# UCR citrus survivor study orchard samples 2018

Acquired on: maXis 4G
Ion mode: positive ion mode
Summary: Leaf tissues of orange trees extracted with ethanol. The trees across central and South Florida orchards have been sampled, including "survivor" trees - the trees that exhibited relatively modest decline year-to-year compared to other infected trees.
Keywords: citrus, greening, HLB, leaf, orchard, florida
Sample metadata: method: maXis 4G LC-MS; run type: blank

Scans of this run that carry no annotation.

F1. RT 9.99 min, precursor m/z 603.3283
peak	m/z	Abund
1	81.0297	18
2	95.0833	7
3	125.0590	19
4	183.0041	5
5	243.1734	24
6	244.1763	10
7	261.1818	10
8	281.0775	9
9	282.0985	9
10	300.1035	5
11	317.0442	5
12	343.1697	5
13	345.2414	100
14	346.2447	19
15	349.1421	53
16	350.1425	10
17	369.1406	5
18	491.1458	8

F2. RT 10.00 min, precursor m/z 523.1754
peak	m/z	Abund
1	83.0842	10
2	104.9910	8
3	137.1307	7
4	265.0823	100
5	266.0869	43
6	267.1000	37
7	268.1051	15
8	269.1366	8
9	281.0765	67
10	282.0769	15
11	283.0811	9
12	285.1060	7
13	286.1016	8
14	299.0882	10
15	306.1076	14
16	358.7197	7
17	380.1180	9
18	412.1039	9

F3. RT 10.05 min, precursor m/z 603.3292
peak	m/z	Abund
1	81.0315	17
2	124.9910	9
3	125.0585	16
4	183.1015	9
5	243.1739	31
6	264.1419	8
7	281.0797	29
8	339.0348	8
9	345.2393	100
10	346.2448	22
11	347.2529	12
12	349.1419	97
13	350.1491	17
14	362.1009	8
15	378.1198	13
16	386.1215	13
17	536.2314	8
18	600.4921	8

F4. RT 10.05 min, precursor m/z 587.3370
peak	m/z	Abund
1	119.0952	14
2	125.0572	42
3	137.0612	19
4	204.9820	14
5	243.1722	21
6	249.0299	14
7	256.9233	14
8	259.1676	14
9	265.0872	19
10	266.0923	21
11	266.1573	15
12	345.2413	100
13	346.2335	15
14	349.1408	58
15	361.0581	14
16	363.2515	15
17	380.1063	14
18	385.0378	14

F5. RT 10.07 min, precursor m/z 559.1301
peak	m/z	Abund
1	123.1158	7
2	253.1368	8
3	281.0811	8
4	282.2732	7
5	289.1391	7
6	304.2628	8
7	315.0499	7
8	332.2325	8
9	345.0640	7
10	355.0646	7
11	365.0920	9
12	503.3127	9
13	511.4194	11
14	555.7792	11
15	555.8470	11
16	557.2432	8
17	557.2818	8
18	559.1260	100

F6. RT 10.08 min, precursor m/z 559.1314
peak	m/z	Abund
1	134.0461	1
2	155.0146	2
3	189.0570	2
4	203.0586	2
5	213.0554	2
6	243.1679	1
7	259.0917	2
8	265.0864	1
9	285.1014	1
10	326.9561	2
11	335.1160	1
12	348.0394	1
13	368.2473	1
14	373.0970	1
15	375.1049	3
16	512.9661	2
17	545.7625	2
18	559.1326	100

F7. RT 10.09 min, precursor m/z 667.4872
peak	m/z	Abund
1	81.0298	28
2	135.0844	16
3	195.0982	18
4	205.0541	21
5	243.0760	15
6	243.1655	25
7	341.1606	22
8	345.2405	100
9	346.2402	39
10	349.1390	77
11	369.1049	16
12	374.3048	16
13	381.1540	20
14	402.9928	18
15	427.2342	29
16	466.1370	23
17	592.1694	18
18	652.3785	16

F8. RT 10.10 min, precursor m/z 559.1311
peak	m/z	Abund
1	190.9354	2
2	209.0679	1
3	223.0630	2
4	225.0423	2
5	229.0904	1
6	265.0828	3
7	291.1248	1
8	294.9712	1
9	301.0596	2
10	321.1581	2
11	342.3598	1
12	357.0715	1
13	358.0652	2
14	379.0765	1
15	396.0859	1
16	418.1521	1
17	501.0267	1
18	559.1315	100

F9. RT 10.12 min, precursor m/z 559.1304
peak	m/z	Abund
1	141.0499	5
2	215.0580	5
3	229.0843	8
4	249.1079	5
5	261.0630	5
6	273.9740	5
7	282.8853	6
8	297.1622	5
9	317.1367	5
10	331.2332	7
11	373.0904	7
12	387.0666	5
13	455.6836	6
14	456.7736	5
15	540.1517	7
16	544.3097	6
17	557.2783	9
18	559.1332	100

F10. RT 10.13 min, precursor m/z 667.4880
peak	m/z	Abund
1	79.0555	17
2	81.0304	42
3	125.0625	23
4	147.0838	16
5	164.0850	17
6	203.1814	27
7	243.1729	77
8	256.8903	18
9	332.1476	17
10	345.2358	100
11	349.1458	65
12	387.2264	20
13	401.0592	16
14	401.1089	18
15	406.9731	19
16	437.1912	19
17	493.4283	21
18	665.2424	19

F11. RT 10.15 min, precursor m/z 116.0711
peak	m/z	Abund
1	102.9433	4
2	116.0704	100

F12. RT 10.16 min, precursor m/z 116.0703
peak	m/z	Abund
1	115.0530	9
2	115.9653	25
3	116.0715	100
4	116.1012	5

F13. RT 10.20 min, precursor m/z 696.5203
peak	m/z	Abund
1	79.0526	13
2	81.0690	11
3	119.0851	11
4	175.1277	11
5	185.1278	12
6	259.2071	19
7	313.2548	11
8	323.0562	11
9	373.1992	11
10	398.0463	10
11	407.0770	11
12	436.9714	10
13	442.3087	11
14	560.1354	13
15	570.5076	100
16	571.5133	30
17	575.5000	17
18	603.4194	10

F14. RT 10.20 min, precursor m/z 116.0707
peak	m/z	Abund
1	115.9653	20
2	116.0713	100

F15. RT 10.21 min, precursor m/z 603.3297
peak	m/z	Abund
1	81.0306	12
2	125.0567	25
3	153.0958	6
4	243.1724	21
5	244.1843	6
6	278.8996	7
7	295.1904	7
8	314.9990	6
9	343.2248	6
10	345.2426	96
11	346.2456	19
12	349.1436	100
13	350.1448	10
14	371.0951	10
15	379.2618	8
16	386.1129	12
17	474.7206	6
18	601.4704	6

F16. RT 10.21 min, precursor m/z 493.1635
peak	m/z	Abund
1	81.0702	10
2	209.0785	7
3	213.0508	10
4	222.9311	7
5	251.0661	11
6	265.0854	100
7	266.0919	12
8	267.0978	34
9	272.0708	5
10	285.1096	9
11	294.0681	5
12	328.0939	5
13	343.0540	5
14	387.1284	5
15	391.0238	5
16	446.3409	6
17	462.0709	5
18	491.1396	5

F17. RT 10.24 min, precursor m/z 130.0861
peak	m/z	Abund
1	82.0637	13
2	84.0798	54
3	97.0088	15
4	118.9691	17
5	119.9558	8
6	119.9702	7
7	130.0883	100

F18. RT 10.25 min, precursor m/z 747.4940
peak	m/z	Abund
1	96.0894	18
2	107.0852	14
3	137.0928	16
4	148.9971	100
5	237.1120	17
6	238.0901	18
7	250.1906	15
8	303.0745	14
9	322.1260	13
10	332.2133	15
11	337.8460	14
12	389.2570	14
13	422.2934	13
14	620.4763	13
15	621.4872	14
16	745.4056	14
17	745.4811	76
18	747.4888	63

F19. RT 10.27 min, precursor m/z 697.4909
peak	m/z	Abund
1	109.1021	9
2	125.0169	9
3	125.0586	11
4	257.0769	8
5	283.0924	9
6	285.0868	9
7	303.0545	9
8	305.1105	9
9	317.1042	10
10	375.8466	8
11	437.1906	14
12	560.7945	9
13	570.5062	20
14	571.4656	100
15	572.4719	19
16	572.5202	12
17	573.2167	8
18	575.5010	15

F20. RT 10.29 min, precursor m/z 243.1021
peak	m/z	Abund
1	129.0721	4
2	131.0493	38
3	132.0517	5
4	145.0617	5
5	159.0444	9
6	173.0590	5
7	175.0401	14
8	177.0520	7
9	185.0591	4
10	187.0381	17
11	189.0541	47
12	190.0560	6
13	199.0392	7
14	200.0711	5
15	201.0556	20
16	212.0803	4
17	213.0576	8
18	243.1035	100

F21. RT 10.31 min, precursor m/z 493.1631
peak	m/z	Abund
1	123.0413	11
2	197.0650	14
3	229.0929	10
4	251.0703	29
5	259.0870	10
6	265.0859	100
7	266.0897	19
8	267.1021	22
9	267.1644	10
10	269.0739	15
11	273.0804	11
12	277.1355	13
13	281.0779	10
14	285.0458	10
15	381.2827	11
16	386.1184	10
17	426.2187	10
18	491.2403	10

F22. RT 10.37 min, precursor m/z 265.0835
peak	m/z	Abund
1	81.0349	13
2	113.0570	12
3	115.0417	12
4	123.0797	12
5	123.1085	12
6	125.1328	8
7	134.0614	9
8	141.0229	7
9	163.0140	4
10	169.0841	10
11	177.0420	9
12	195.1007	9
13	201.0954	10
14	212.1446	15
15	218.9777	9
16	238.9288	13
17	263.1696	12
18	265.0866	100

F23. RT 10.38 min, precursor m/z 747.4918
peak	m/z	Abund
1	95.0874	27
2	109.1018	11
3	135.0846	11
4	148.9970	98
5	167.0088	18
6	181.0919	15
7	243.1736	12
8	281.0403	11
9	318.0404	10
10	383.1677	13
11	428.2772	11
12	442.2062	11
13	599.5082	14
14	620.4584	17
15	621.4776	11
16	622.4924	23
17	745.4874	59
18	747.4870	100

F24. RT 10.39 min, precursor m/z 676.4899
peak	m/z	Abund
1	112.0750	13
2	145.0553	14
3	148.0758	13
4	164.1497	13
5	213.0543	20
6	219.2132	11
7	262.2527	36
8	334.0211	13
9	345.2458	15
10	349.1456	100
11	350.1494	29
12	437.1844	20
13	532.4748	20
14	533.5136	13
15	550.4822	20
16	551.4936	21
17	658.4848	18
18	659.4819	30

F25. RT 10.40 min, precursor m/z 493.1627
peak	m/z	Abund
1	123.0816	7
2	137.0559	5
3	177.1618	7
4	190.0561	5
5	230.0864	5
6	236.0107	5
7	251.0679	56
8	259.0955	5
9	261.1341	5
10	265.0851	100
11	266.0891	17
12	267.1010	21
13	273.1144	5
14	303.0503	6
15	305.2956	5
16	319.1373	5
17	339.8142	5
18	373.2716	5

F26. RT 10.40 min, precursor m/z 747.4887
peak	m/z	Abund
1	121.1016	13
2	136.1224	9
3	148.9945	26
4	195.0014	9
5	256.8249	13
6	265.0921	10
7	279.0394	9
8	297.0467	10
9	302.9575	10
10	309.2974	20
11	312.8938	10
12	369.7950	9
13	397.1792	10
14	576.4880	9
15	621.4749	17
16	745.3629	9
17	745.4758	54
18	747.4943	100

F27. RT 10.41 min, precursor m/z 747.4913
peak	m/z	Abund
1	81.9856	16
2	107.0833	15
3	137.0587	13
4	148.9971	72
5	176.0768	15
6	183.0404	19
7	184.0714	13
8	203.1828	14
9	239.0884	15
10	295.2031	19
11	419.0232	16
12	537.0459	13
13	597.5043	13
14	620.4813	14
15	645.3322	13
16	745.4163	17
17	745.4782	98
18	747.4869	100

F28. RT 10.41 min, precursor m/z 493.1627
peak	m/z	Abund
1	193.0814	6
2	237.1090	7
3	243.0548	8
4	243.1732	8
5	244.1610	7
6	251.0684	42
7	265.0840	100
8	266.0862	8
9	267.0995	28
10	268.0458	7
11	272.1247	6
12	285.1069	8
13	314.1085	7
14	333.1931	6
15	357.1578	7
16	435.2200	7
17	460.9536	7
18	490.4060	7

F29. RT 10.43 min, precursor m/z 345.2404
peak	m/z	Abund
1	81.0312	12
2	81.0689	15
3	125.0545	19
4	135.0003	14
5	144.0688	16
6	197.0783	17
7	198.9325	12
8	203.1823	22
9	229.0815	14
10	243.0683	20
11	243.0986	12
12	243.1746	100
13	246.0900	12
14	285.0105	15
15	303.2343	15
16	322.1164	12
17	325.0976	14
18	345.2356	64

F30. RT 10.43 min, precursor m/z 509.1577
peak	m/z	Abund
1	121.1003	4
2	167.0638	5
3	179.1761	4
4	229.0871	6
5	242.9380	4
6	244.7413	4
7	251.0702	51
8	265.0827	25
9	267.0915	8
10	267.1258	5
11	269.0800	15
12	270.0949	6
13	281.0797	100
14	282.0802	26
15	283.0861	6
16	299.0915	11
17	300.0895	9
18	404.7295	4

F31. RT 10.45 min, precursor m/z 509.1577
peak	m/z	Abund
1	83.0846	8
2	124.0449	6
3	184.8962	7
4	198.8634	8
5	243.0679	16
6	251.0679	44
7	257.9734	7
8	265.0840	31
9	267.1028	12
10	269.0813	18
11	272.0734	6
12	281.0466	10
13	281.0812	100
14	282.0949	18
15	299.0906	16
16	300.0897	11
17	304.9687	7
18	507.3388	9

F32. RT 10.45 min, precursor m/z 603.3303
peak	m/z	Abund
1	81.0301	31
2	162.9969	14
3	198.8706	12
4	243.1723	14
5	255.0687	18
6	263.1866	14
7	286.2203	22
8	299.0912	15
9	337.2252	13
10	345.0483	13
11	345.2430	94
12	346.2337	19
13	347.2511	13
14	349.1428	100
15	358.2202	12
16	367.1445	17
17	387.1169	17
18	543.4166	13

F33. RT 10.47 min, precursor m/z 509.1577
peak	m/z	Abund
1	207.1154	7
2	210.8427	7
3	251.0682	47
4	252.0739	11
5	265.0829	30
6	267.1016	15
7	269.0804	8
8	272.0703	7
9	281.0792	100
10	281.1307	8
11	282.0815	16
12	299.0873	12
13	311.2989	7
14	322.0998	11
15	406.2697	7
16	441.4936	8
17	447.2361	8
18	476.3440	7

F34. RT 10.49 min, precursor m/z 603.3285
peak	m/z	Abund
1	81.0322	36
2	125.0554	22
3	183.0848	14
4	204.1739	16
5	243.1735	19
6	252.0245	15
7	261.1799	18
8	275.9511	20
9	281.0757	19
10	284.0690	14
11	325.1607	15
12	344.2277	16
13	345.2402	100
14	347.2531	15
15	349.1443	89
16	350.1433	19
17	601.2741	18
18	601.4283	21

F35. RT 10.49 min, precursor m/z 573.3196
peak	m/z	Abund
1	81.0294	34
2	107.0860	19
3	108.0924	12
4	125.0584	16
5	140.9855	11
6	219.1391	10
7	243.1348	9
8	243.2295	11
9	261.1868	17
10	269.0993	11
11	321.1973	10
12	328.1482	11
13	345.2427	100
14	346.2379	21
15	349.1425	39
16	439.9699	12
17	524.6903	13
18	570.5847	11

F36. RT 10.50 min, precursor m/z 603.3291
peak	m/z	Abund
1	81.0313	32
2	207.0836	7
3	229.0785	8
4	243.1761	23
5	247.1416	7
6	249.1081	7
7	281.0896	19
8	287.1415	9
9	290.0736	7
10	295.1836	7
11	299.7995	7
12	305.8633	8
13	345.2422	100
14	346.2430	9
15	349.1417	36
16	350.1468	16
17	365.0775	8
18	601.3027	7

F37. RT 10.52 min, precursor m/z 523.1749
peak	m/z	Abund
1	123.0773	14
2	163.1560	16
3	169.1513	14
4	171.1377	14
5	176.9153	21
6	213.0568	16
7	246.9262	14
8	259.0958	14
9	265.0846	100
10	266.0884	32
11	267.0931	23
12	275.0790	13
13	281.0812	97
14	282.0818	14
15	295.1511	28
16	315.1040	17
17	363.7188	14
18	479.1671	14

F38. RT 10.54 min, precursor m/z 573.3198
peak	m/z	Abund
1	81.0315	8
2	81.0701	6
3	125.0556	12
4	195.1005	9
5	228.0806	5
6	241.0621	4
7	243.1737	29
8	244.1761	4
9	251.0737	4
10	254.0395	4
11	273.0634	4
12	302.8165	4
13	327.1555	4
14	345.2415	100
15	346.2413	12
16	349.1430	31
17	571.3135	5
18	571.4775	5

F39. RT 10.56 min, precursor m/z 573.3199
peak	m/z	Abund
1	93.0679	6
2	111.0797	5
3	125.0587	15
4	136.1199	5
5	183.1000	9
6	243.1749	7
7	244.1739	6
8	245.0729	5
9	250.1852	8
10	261.1842	11
11	313.1490	7
12	345.2440	100
13	346.2401	18
14	349.1425	53
15	507.7411	6
16	525.8486	6
17	553.3689	6
18	573.3132	5

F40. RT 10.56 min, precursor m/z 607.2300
peak	m/z	Abund
1	170.9774	6
2	178.9834	7
3	210.1066	6
4	234.0795	6
5	243.1770	12
6	248.0634	7
7	281.0801	21
8	286.1385	7
9	290.0063	6
10	321.1310	6
11	334.9862	7
12	347.2943	8
13	349.1433	100
14	350.1443	22
15	351.1403	7
16	366.2752	15
17	431.1295	6
18	604.4965	6

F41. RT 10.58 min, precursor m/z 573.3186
peak	m/z	Abund
1	81.0316	10
2	123.0422	13
3	125.0562	15
4	135.1181	9
5	183.0975	9
6	195.0939	9
7	201.0403	8
8	234.8631	8
9	243.1719	42
10	244.1685	9
11	251.0699	8
12	315.8938	8
13	339.0351	9
14	345.2392	100
15	346.2524	18
16	349.1423	20
17	456.3222	9
18	536.7834	11

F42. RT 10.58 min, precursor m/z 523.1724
peak	m/z	Abund
1	95.0763	7
2	123.0422	13
3	201.0211	8
4	229.0866	7
5	265.0455	12
6	265.0863	100
7	266.0884	23
8	267.0929	23
9	268.1009	9
10	280.1258	9
11	281.0797	64
12	282.0872	11
13	287.0690	8
14	346.1071	7
15	380.1130	8
16	381.2278	7
17	382.1483	7
18	430.7897	7

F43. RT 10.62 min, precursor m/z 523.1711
peak	m/z	Abund
1	123.1170	5
2	191.0635	5
3	227.0509	5
4	259.0972	6
5	260.9216	5
6	265.0850	100
7	266.0893	15
8	267.1038	14
9	268.1042	8
10	281.0805	13
11	299.0950	6
12	308.9720	6
13	333.2450	6
14	336.1832	5
15	365.2149	8
16	381.3051	6
17	401.1312	6
18	521.4106	5

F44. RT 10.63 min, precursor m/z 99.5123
peak	m/z	Abund
1	78.9977	19
2	79.9940	19
3	88.0051	76
4	88.9996	20
5	97.0106	100
6	98.0110	40

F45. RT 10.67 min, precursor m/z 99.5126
peak	m/z	Abund
1	88.0060	69
2	97.0098	100
3	98.0071	15

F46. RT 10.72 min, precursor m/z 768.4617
peak	m/z	Abund
1	149.1293	30
2	166.0485	33
3	244.0836	30
4	277.1466	28
5	281.0782	40
6	284.8170	27
7	287.1584	27
8	313.1473	32
9	323.1970	51
10	325.2189	30
11	387.1024	38
12	443.3083	27
13	467.2569	61
14	487.2119	30
15	489.2379	100
16	550.5283	42
17	730.6208	39
18	768.4675	74

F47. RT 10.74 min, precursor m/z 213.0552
peak	m/z	Abund
1	116.9741	13
2	118.9710	8
3	128.9634	8
4	135.0902	9
5	153.1581	6
6	156.1090	7
7	171.0814	9
8	171.9691	10
9	177.1142	9
10	177.1355	10
11	185.0288	9
12	185.0623	14
13	187.0481	10
14	188.0538	8
15	195.0832	10
16	204.0462	7
17	211.0695	9
18	213.0532	100

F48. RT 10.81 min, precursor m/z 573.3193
peak	m/z	Abund
1	81.0314	39
2	107.0830	18
3	125.0563	54
4	211.0322	15
5	221.1167	17
6	222.1625	14
7	243.1727	100
8	253.1087	16
9	257.0896	20
10	265.0280	14
11	307.1381	20
12	345.2410	93
13	346.2407	41
14	349.1424	86
15	366.7367	14
16	367.2260	14
17	419.2395	19
18	571.2715	18

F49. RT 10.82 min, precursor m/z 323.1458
peak	m/z	Abund
1	128.0660	11
2	176.9881	10
3	200.0432	11
4	207.0951	12
5	213.0533	21
6	229.0534	20
7	239.0743	22
8	241.0559	21
9	243.0652	11
10	245.8007	11
11	253.0815	17
12	267.1278	10
13	281.0791	100
14	282.0863	19
15	290.0774	12
16	302.7023	11
17	321.2303	11
18	323.1459	21

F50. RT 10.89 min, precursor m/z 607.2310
peak	m/z	Abund
1	81.0305	15
2	123.0406	7
3	158.9887	10
4	229.0955	8
5	243.1666	9
6	252.0891	8
7	299.0804	11
8	323.1104	9
9	326.2013	7
10	337.1981	8
11	345.2454	19
12	346.1953	18
13	346.2502	15
14	349.1419	100
15	350.1458	24
16	418.1144	7
17	533.3365	8
18	590.3084	8

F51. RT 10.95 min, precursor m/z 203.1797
peak	m/z	Abund
1	95.0826	46
2	97.0529	43
3	105.0727	80
4	109.1062	20
5	109.1483	16
6	116.9751	86
7	132.0954	38
8	133.1025	54
9	139.9881	100
10	147.1153	45
11	157.0762	36
12	185.0618	80
13	186.0628	24
14	189.1229	31

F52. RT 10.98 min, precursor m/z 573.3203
peak	m/z	Abund
1	81.0247	7
2	107.0846	5
3	125.0564	15
4	133.0999	6
5	143.0680	11
6	170.8513	5
7	181.0857	5
8	213.0543	9
9	243.1769	21
10	244.1766	12
11	251.0724	6
12	265.2625	6
13	345.2404	100
14	346.2452	19
15	349.1403	26
16	550.1069	6
17	571.2722	10
18	571.3698	16

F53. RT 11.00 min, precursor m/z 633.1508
peak	m/z	Abund
1	157.0201	4
2	158.9837	4
3	186.1340	5
4	195.0968	4
5	223.0628	6
6	235.9809	3
7	244.1245	5
8	250.8696	4
9	283.0642	5
10	287.9895	4
11	325.1390	4
12	353.1522	4
13	359.0533	4
14	373.1070	4
15	385.1904	3
16	403.1893	6
17	503.4769	5
18	633.1484	100

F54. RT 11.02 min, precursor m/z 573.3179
peak	m/z	Abund
1	81.0305	28
2	82.0336	9
3	125.0575	31
4	140.1099	9
5	147.0048	9
6	156.1079	9
7	167.0553	9
8	169.1360	9
9	240.8857	11
10	243.1736	17
11	345.2419	100
12	346.2369	35
13	349.1407	33
14	367.6727	12
15	569.3154	9
16	570.5717	12
17	571.3126	10
18	571.3849	18

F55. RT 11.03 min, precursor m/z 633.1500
peak	m/z	Abund
1	224.0641	1
2	229.0847	1
3	299.0724	1
4	334.1186	1
5	357.0603	1
6	359.0289	1
7	359.0737	1
8	361.0306	1
9	371.1078	2
10	372.1105	3
11	373.1060	2
12	374.0996	2
13	403.1847	2
14	426.9642	1
15	431.0916	1
16	617.4991	1
17	631.5045	1
18	633.1508	100

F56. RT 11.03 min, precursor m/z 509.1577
peak	m/z	Abund
1	193.0843	7
2	213.1073	7
3	221.1158	7
4	229.0869	18
5	251.0649	37
6	257.2891	6
7	262.1906	6
8	264.2365	8
9	265.0807	24
10	266.0848	17
11	268.1035	10
12	269.0988	8
13	281.0811	100
14	282.0770	22
15	299.0893	14
16	318.1144	8
17	489.1675	9
18	507.1885	7

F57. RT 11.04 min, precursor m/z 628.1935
peak	m/z	Abund
1	223.0598	60
2	225.0433	50
3	237.1158	29
4	266.9982	62
5	281.0471	36
6	286.0088	30
7	295.1342	25
8	297.0898	81
9	299.0659	31
10	356.0725	26
11	358.0753	30
12	359.0364	28
13	371.1059	100
14	372.0986	81
15	373.0968	43
16	445.1226	52
17	446.1198	32
18	572.3956	28

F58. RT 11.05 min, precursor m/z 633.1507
peak	m/z	Abund
1	136.9295	2
2	137.1352	2
3	201.0520	2
4	229.0926	2
5	243.1049	3
6	267.1346	3
7	283.0727	2
8	321.2081	2
9	335.1249	3
10	371.0877	6
11	403.1836	6
12	404.1804	3
13	493.2513	2
14	508.5076	2
15	610.8629	2
16	631.3821	5
17	631.4839	3
18	633.1499	100

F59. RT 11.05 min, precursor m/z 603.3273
peak	m/z	Abund
1	97.0660	17
2	119.0907	17
3	125.0564	23
4	138.0548	16
5	213.0401	14
6	221.9631	14
7	243.1780	28
8	293.1066	16
9	331.2705	17
10	335.1960	14
11	345.2399	100
12	346.2408	21
13	349.1381	50
14	350.1432	41
15	398.1540	15
16	490.9545	23
17	534.0766	18
18	601.4532	16

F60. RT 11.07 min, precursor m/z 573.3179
peak	m/z	Abund
1	95.0873	11
2	115.0825	17
3	123.0403	14
4	125.0568	22
5	137.0574	17
6	210.0951	14
7	243.1689	20
8	265.0864	12
9	267.1217	17
10	285.8178	15
11	325.1749	17
12	345.2373	100
13	346.2420	22
14	349.1403	47
15	350.1497	13
16	404.7486	12
17	407.2041	17
18	571.4002	12

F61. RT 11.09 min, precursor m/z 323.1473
peak	m/z	Abund
1	129.0721	10
2	135.0754	10
3	171.0855	10
4	193.0901	10
5	194.9945	10
6	210.0665	13
7	237.1163	16
8	239.0711	17
9	241.0529	11
10	252.1288	10
11	281.0809	100
12	292.2369	9
13	294.0803	9
14	297.1188	19
15	299.0899	14
16	311.1286	11
17	321.1634	11
18	323.1459	36

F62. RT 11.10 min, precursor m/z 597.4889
peak	m/z	Abund
1	95.0856	21
2	106.9653	16
3	115.0763	13
4	157.0824	14
5	164.1491	12
6	175.0390	15
7	189.1645	15
8	229.0884	22
9	236.8952	13
10	261.2290	19
11	318.2457	13
12	319.0042	13
13	339.1463	17
14	349.1333	16
15	350.1396	22
16	351.1561	15
17	353.2933	17
18	597.4899	100

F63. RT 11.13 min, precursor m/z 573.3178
peak	m/z	Abund
1	86.1041	7
2	125.0551	8
3	135.1168	19
4	137.0536	10
5	183.0645	8
6	243.1719	25
7	310.1434	10
8	312.1456	11
9	345.2395	100
10	346.2451	23
11	349.1445	49
12	369.7937	8
13	404.1939	7
14	420.9432	7
15	445.2385	8
16	494.6562	8
17	517.2868	8
18	571.2646	10

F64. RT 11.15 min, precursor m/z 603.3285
peak	m/z	Abund
1	98.0680	16
2	163.1552	13
3	187.0339	12
4	195.1072	16
5	204.1842	25
6	217.0522	12
7	243.1797	35
8	279.1404	13
9	281.0760	19
10	303.1511	15
11	309.2024	15
12	345.2398	100
13	346.2458	43
14	349.1401	57
15	350.1437	14
16	450.1403	13
17	529.4917	17
18	601.4808	20

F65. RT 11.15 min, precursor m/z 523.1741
peak	m/z	Abund
1	81.0687	12
2	98.9819	19
3	125.0213	15
4	125.0967	16
5	137.0555	13
6	154.0876	17
7	154.9383	11
8	209.1077	19
9	239.1652	13
10	251.1356	32
11	265.0856	100
12	267.1081	35
13	281.0812	47
14	298.3436	12
15	303.0060	16
16	371.0660	12
17	423.7623	14
18	521.4278	19

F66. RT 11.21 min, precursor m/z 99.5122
peak	m/z	Abund
1	79.9985	10
2	83.9964	22
3	88.0042	48
4	89.0021	10
5	97.0093	100
6	97.0594	11
7	98.0084	26

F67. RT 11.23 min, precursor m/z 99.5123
peak	m/z	Abund
1	76.9316	4
2	78.9967	9
3	88.0068	14
4	97.0094	100
5	98.0068	21

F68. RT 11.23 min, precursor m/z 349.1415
peak	m/z	Abund
1	111.1173	12
2	138.0649	9
3	165.1304	9
4	176.9865	7
5	198.9434	9
6	209.0763	6
7	210.0634	6
8	223.9524	9
9	229.0830	6
10	245.0751	13
11	259.0861	9
12	260.0086	10
13	279.1276	7
14	283.1498	7
15	291.1574	6
16	310.3547	8
17	347.3177	8
18	349.1446	100

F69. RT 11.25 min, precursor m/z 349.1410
peak	m/z	Abund
1	136.0686	5
2	149.1303	5
3	151.9461	7
4	152.1578	6
5	205.0835	5
6	213.0594	7
7	219.1014	5
8	222.8701	8
9	229.0476	6
10	229.0873	6
11	243.0646	7
12	259.1348	8
13	263.1317	5
14	271.1238	7
15	302.1408	6
16	333.0345	5
17	346.8269	5
18	349.1439	100

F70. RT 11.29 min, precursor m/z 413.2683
peak	m/z	Abund
1	95.1002	9
2	121.0693	9
3	123.0411	9
4	124.9927	9
5	163.0374	11
6	179.0640	10
7	180.0672	10
8	187.0109	9
9	193.9138	11
10	216.1130	10
11	256.9728	12
12	259.0330	11
13	265.9994	9
14	337.1295	10
15	343.9935	9
16	371.9272	9
17	411.1642	20
18	413.2708	100

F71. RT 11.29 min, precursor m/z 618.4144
peak	m/z	Abund
1	97.0623	16
2	126.0687	21
3	130.1008	16
4	135.1173	20
5	183.0199	17
6	214.1616	17
7	251.0095	17
8	269.8738	15
9	281.0783	68
10	297.1597	20
11	301.0353	22
12	351.2126	18
13	360.3272	100
14	361.3322	56
15	364.7857	22
16	391.1572	16
17	418.1652	16
18	572.7109	16

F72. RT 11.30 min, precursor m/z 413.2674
peak	m/z	Abund
1	123.0772	7
2	125.0211	7
3	125.0582	6
4	135.0797	8
5	149.1353	5
6	169.0118	5
7	183.0335	6
8	189.0159	5
9	253.0974	5
10	267.1294	5
11	328.2057	6
12	351.2508	5
13	369.1890	6
14	371.1344	5
15	377.6948	7
16	411.2252	7
17	411.2711	6
18	413.2690	100

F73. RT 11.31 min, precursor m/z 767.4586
peak	m/z	Abund
1	107.0893	9
2	124.9393	9
3	137.0980	10
4	170.9823	10
5	179.0007	18
6	186.9491	9
7	189.1646	10
8	211.0078	17
9	247.0471	9
10	331.2609	16
11	383.7820	10
12	441.1995	12
13	461.0901	12
14	480.0934	10
15	487.2209	21
16	489.2163	11
17	708.9846	9
18	767.4617	100

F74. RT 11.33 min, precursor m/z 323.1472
peak	m/z	Abund
1	116.9699	13
2	123.0400	12
3	179.0739	12
4	185.0591	15
5	217.8803	13
6	229.0437	13
7	231.0745	13
8	239.0702	44
9	241.0526	24
10	254.0949	18
11	261.8993	24
12	263.0821	14
13	281.0814	100
14	282.0849	27
15	285.1108	23
16	297.1126	21
17	299.0875	20
18	323.1478	73
